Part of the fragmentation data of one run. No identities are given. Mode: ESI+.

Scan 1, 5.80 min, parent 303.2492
strong (>30%): 212.2371 91.0536 133.0996 121.1009 184.0713
medium (5-30%): 213.2453 147.1180 145.1015 107.0842 105.0685

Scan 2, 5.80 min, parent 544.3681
strong (>30%): 184.0732 146.9826 339.2902
medium (5-30%): 485.2631 104.1063 340.2903 86.0934 124.9998
weak (<5%): 119.0853 258.1126

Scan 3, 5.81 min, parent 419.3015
strong (>30%): 335.1892 353.2053 317.1802
medium (5-30%): 317.2444 417.2577 384.3223 401.3608 165.0895 240.0958 336.1875

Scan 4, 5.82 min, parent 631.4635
strong (>30%): 335.1907 353.2005
medium (5-30%): 317.1797 336.1939 354.2047 333.2363 318.1806
weak (<5%): 334.2396 337.2029 334.1543

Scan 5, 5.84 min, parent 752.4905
strong (>30%): 308.0934 179.0493
medium (5-30%): 165.0911 233.0600 309.0956 162.0226 427.3566 417.2589 455.3125 310.0883

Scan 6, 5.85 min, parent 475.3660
strong (>30%): 196.0619 165.0919 178.0505
medium (5-30%): 197.0672 203.1070 191.1053 205.1217 472.2962 473.3102 179.0510

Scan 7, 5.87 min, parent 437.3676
strong (>30%): 215.1786 391.3363 189.1646 203.1792 229.1963 253.1979 149.1322 147.1174
medium (5-30%): 159.1171 267.2112

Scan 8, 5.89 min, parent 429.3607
strong (>30%): 177.0909 191.1059 205.1220 151.0756
medium (5-30%): 192.1089 178.0970 137.0622 189.1263 123.1162 149.0961

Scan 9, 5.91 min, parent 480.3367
strong (>30%): 339.2884
medium (5-30%): 340.2928 308.2938 165.0912 265.2534
weak (<5%): 309.2979 155.0096

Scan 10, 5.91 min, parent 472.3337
strong (>30%): 196.0608 178.0501
medium (5-30%): 160.0390 197.0624 134.0608 179.0522
weak (<5%): 372.2541 454.2937 153.0421

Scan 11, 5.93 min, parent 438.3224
strong (>30%): 266.2852
medium (5-30%): 284.2945 267.2872 155.0089
weak (<5%): 364.2583 420.2849

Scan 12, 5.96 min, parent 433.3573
strong (>30%): 289.2170 283.2431 189.1643
medium (5-30%): 290.2217 301.2537 161.1307 273.2219 175.1485 147.1158 159.1170

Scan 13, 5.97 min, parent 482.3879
strong (>30%): 184.0735 104.1064
medium (5-30%): 124.9986 165.0921 185.0773
weak (<5%): 105.1091 86.0954 144.0787

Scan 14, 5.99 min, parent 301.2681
strong (>30%): 184.0747
medium (5-30%): 216.9785 104.1064 124.9996 228.9810 212.2416 131.0030 145.1032 190.9605 185.0705

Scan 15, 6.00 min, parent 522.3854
strong (>30%): 184.0733
medium (5-30%): 104.1065 185.0766 124.9993
weak (<5%): 504.3442 339.2894

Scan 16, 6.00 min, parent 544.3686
strong (>30%): 485.2637 104.1067
medium (5-30%): 486.2669 146.9819 339.2891
weak (<5%): 487.2683 340.2916 184.0732

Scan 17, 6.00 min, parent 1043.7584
strong (>30%): 522.3553
medium (5-30%): 523.3583 184.0734 104.1065 504.3449
weak (<5%): 524.3615

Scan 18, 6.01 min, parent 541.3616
strong (>30%): 485.2638 104.1065
medium (5-30%): 339.2898 146.9819 144.0807 504.3458 486.2657 475.2147
weak (<5%): 184.0726 379.3111

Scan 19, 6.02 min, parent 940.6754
strong (>30%): 544.3364 485.2637
medium (5-30%): 545.3400 104.1064 486.2661 546.3438
weak (<5%): 522.3564

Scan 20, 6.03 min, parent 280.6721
strong (>30%): 184.0730 216.9788 190.9638 104.1047
medium (5-30%): 124.9993 198.9685 228.9783 162.9468 172.9530 136.9302

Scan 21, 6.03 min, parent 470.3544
strong (>30%): 85.0289 144.0993 183.0649 155.0098 117.0692 98.9848 131.0854 411.2547
medium (5-30%): 105.0690 129.0684

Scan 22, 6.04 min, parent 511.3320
strong (>30%): 339.2893
medium (5-30%): 340.2938 155.0110 184.0730 173.0209 98.9833
weak (<5%): 135.1167 95.0846 121.1014 265.2516

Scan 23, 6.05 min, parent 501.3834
strong (>30%): 499.3721 144.0787 184.0751
medium (5-30%): 180.0627 350.2966 443.2569 104.0930 224.1445 205.1229 341.2945

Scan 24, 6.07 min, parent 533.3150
strong (>30%): 195.0035 339.2889 176.9904 356.2970
medium (5-30%): 514.4358 441.2400 357.2967 197.1670 340.2923 475.2144

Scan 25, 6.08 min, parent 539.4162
strong (>30%): 144.0805
medium (5-30%): 379.3117 145.0834 248.2369 408.3124 380.3205 236.2392
weak (<5%): 348.2880

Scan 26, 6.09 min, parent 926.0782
strong (>30%): 484.2255 371.1395 597.3027 668.3467 456.2332
medium (5-30%): 485.2291 598.3088 343.1416 739.3785 372.1406

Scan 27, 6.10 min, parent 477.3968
strong (>30%): 381.3294 144.0819 399.3353 165.0917 445.3448 382.3320
medium (5-30%): 184.0759 348.2870 84.0795 400.3415

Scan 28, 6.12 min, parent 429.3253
strong (>30%): 411.2897 267.1736 393.2780 229.1590
medium (5-30%): 315.2329 412.2919 285.1855 165.1275 185.1327 173.0964

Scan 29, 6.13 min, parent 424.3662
strong (>30%): 111.0795 161.1327 149.1317 175.1464 147.1171 95.0852 219.1745 177.1630 121.1002 201.1656

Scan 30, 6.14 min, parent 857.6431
strong (>30%): 429.2996
medium (5-30%): 315.2320 430.3020 411.2882 316.2317 393.2796
weak (<5%): 412.2970 431.3019 297.2208 229.1531

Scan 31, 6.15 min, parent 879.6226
strong (>30%): 451.2819 469.2928 452.2811
medium (5-30%): 470.2991 492.3017 453.2910 437.1967
weak (<5%): 471.2896 455.2794 419.2723

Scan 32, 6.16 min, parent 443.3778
strong (>30%): 165.0919
medium (5-30%): 205.1252 109.1036 203.1087 95.0863 163.1138 147.1177 196.0614 191.1052 166.0937

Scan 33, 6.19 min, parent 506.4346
strong (>30%): 104.1073 132.1013
medium (5-30%): 184.0733 503.3589
weak (<5%): 504.2961

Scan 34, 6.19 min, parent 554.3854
strong (>30%): 151.0755 191.1083 126.0213
medium (5-30%): 205.1227 189.1296 177.0847 428.3352 192.1092 165.0867 153.0795

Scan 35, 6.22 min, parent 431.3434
strong (>30%): 271.2069 253.1949 147.1172 255.2120
medium (5-30%): 157.1012 254.1989 272.2105 159.1156 397.3046 133.0991

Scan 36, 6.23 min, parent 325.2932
strong (>30%): 109.1004 95.0850 123.1149 135.1167 147.1160
medium (5-30%): 105.0689 121.1006 119.0843 137.0968 149.1342

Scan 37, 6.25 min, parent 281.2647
strong (>30%): 95.0860 105.0688 107.0832 109.1015 147.1147 121.1008 97.1015 133.0989 119.0843
medium (5-30%): 93.0674

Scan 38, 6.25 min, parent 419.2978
strong (>30%): 417.2621 359.2560
medium (5-30%): 357.2419 358.2483 317.2471 401.2687 146.9848 135.1165 137.0560 109.1031

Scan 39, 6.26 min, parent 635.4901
strong (>30%): 355.2154 337.2044
medium (5-30%): 356.2195 261.0971 338.2087 373.2265
weak (<5%): 339.1986 243.0861 357.2279 184.0740

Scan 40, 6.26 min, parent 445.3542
strong (>30%): 151.0741 191.1046
medium (5-30%): 196.0554 429.3874 149.0958 430.3873 177.0838 178.0559 175.1074 152.0802

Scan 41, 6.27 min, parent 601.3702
strong (>30%): 341.3052
medium (5-30%): 342.3088 155.0097 261.0388
weak (<5%): 335.0771 343.3098 267.2729

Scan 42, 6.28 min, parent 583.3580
strong (>30%): 155.0107 341.3081
medium (5-30%): 558.0179 98.9845 342.3175 243.0296 155.0708 267.2664 317.0704 131.0856

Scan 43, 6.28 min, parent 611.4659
strong (>30%): 317.2080
medium (5-30%): 318.2102 320.2543

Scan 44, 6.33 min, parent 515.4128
strong (>30%): 144.0805 512.3362 513.3392
medium (5-30%): 236.0941 355.3114 177.1306 161.1306 136.0399 212.2394 494.3219

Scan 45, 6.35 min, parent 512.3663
strong (>30%): 184.0732 494.3260 236.0915 341.2838 177.1270 323.2747 136.0398 149.1319 135.1169 154.0498

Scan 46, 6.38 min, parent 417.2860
strong (>30%): 315.2296 370.3094 357.2404 339.2287
medium (5-30%): 177.0924 316.2315 137.0599 358.2482 387.3331 340.2353

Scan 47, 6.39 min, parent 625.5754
strong (>30%): 622.0288 623.0324
medium (5-30%): 624.0331 540.0074 541.0074 477.9885 295.2635 393.9699 559.0183 558.0195

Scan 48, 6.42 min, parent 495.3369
strong (>30%): 155.0111 98.9839
medium (5-30%): 184.0732 173.0219 229.0482
weak (<5%): 454.3799 165.0930

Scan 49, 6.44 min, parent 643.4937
strong (>30%): 317.2095
medium (5-30%): 318.2134 349.2352
weak (<5%): 367.1560

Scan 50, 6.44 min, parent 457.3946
strong (>30%): 165.0908 144.0807 175.1492 189.1636 337.2041 203.1785 135.1166 303.2320 217.1605 439.3548

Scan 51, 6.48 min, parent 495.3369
strong (>30%): 155.0103 98.9838
medium (5-30%): 173.0223 184.0741 229.0496

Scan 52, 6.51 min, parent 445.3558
strong (>30%): 151.0761
medium (5-30%): 149.0966 165.0902 191.1088 152.0780 177.0904 150.1032 151.0517 137.0972 95.0847

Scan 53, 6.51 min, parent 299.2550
strong (>30%): 186.2224 158.1878
medium (5-30%): 184.2003 139.1112 94.0659 283.1711 154.1341 132.0874 199.1081

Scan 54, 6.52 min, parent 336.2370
strong (>30%): 136.0384
medium (5-30%): 318.2070 108.0429 110.0585 137.0441 109.1019
weak (<5%): 319.1985 95.0861 248.1288 130.9999

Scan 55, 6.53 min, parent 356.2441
strong (>30%): 135.0423
medium (5-30%): 131.0474 136.0476 103.0547 145.0677 185.0983 161.0599 173.0535 157.0651 175.0763

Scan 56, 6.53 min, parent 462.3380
strong (>30%): 338.1866 266.1909 198.1289 211.1347 406.2515 270.1237
medium (5-30%): 279.1967 334.2528 210.1281 278.1916

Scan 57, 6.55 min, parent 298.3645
strong (>30%): 186.2209 158.1921
medium (5-30%): 187.2268 278.2494 156.1752 93.0735 159.2010 184.2054 107.0848 169.0975

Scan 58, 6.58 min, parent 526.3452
strong (>30%): 341.3044
medium (5-30%): 342.3099 155.0112 354.3018 98.9839 173.0220
weak (<5%): 267.2704 355.3049

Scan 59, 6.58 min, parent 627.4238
strong (>30%): 301.1422 349.2356 624.0316
medium (5-30%): 302.1432 350.2420 625.0336 347.2597 348.2557 245.0751 542.0286

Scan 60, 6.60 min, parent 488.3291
strong (>30%): 370.2369 388.2466 166.0491 352.2270
medium (5-30%): 371.2390 153.0427 164.0348 353.2309 148.0411 154.0479

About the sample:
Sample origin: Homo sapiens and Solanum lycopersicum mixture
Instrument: maXis
Sample: material: mixture of human serum (NIST SRM 1950), human fecal extracts and tomato seedling extract; serum percent: 25; extract: 70/30 methanol/water, SPE Oasis HLB
Study: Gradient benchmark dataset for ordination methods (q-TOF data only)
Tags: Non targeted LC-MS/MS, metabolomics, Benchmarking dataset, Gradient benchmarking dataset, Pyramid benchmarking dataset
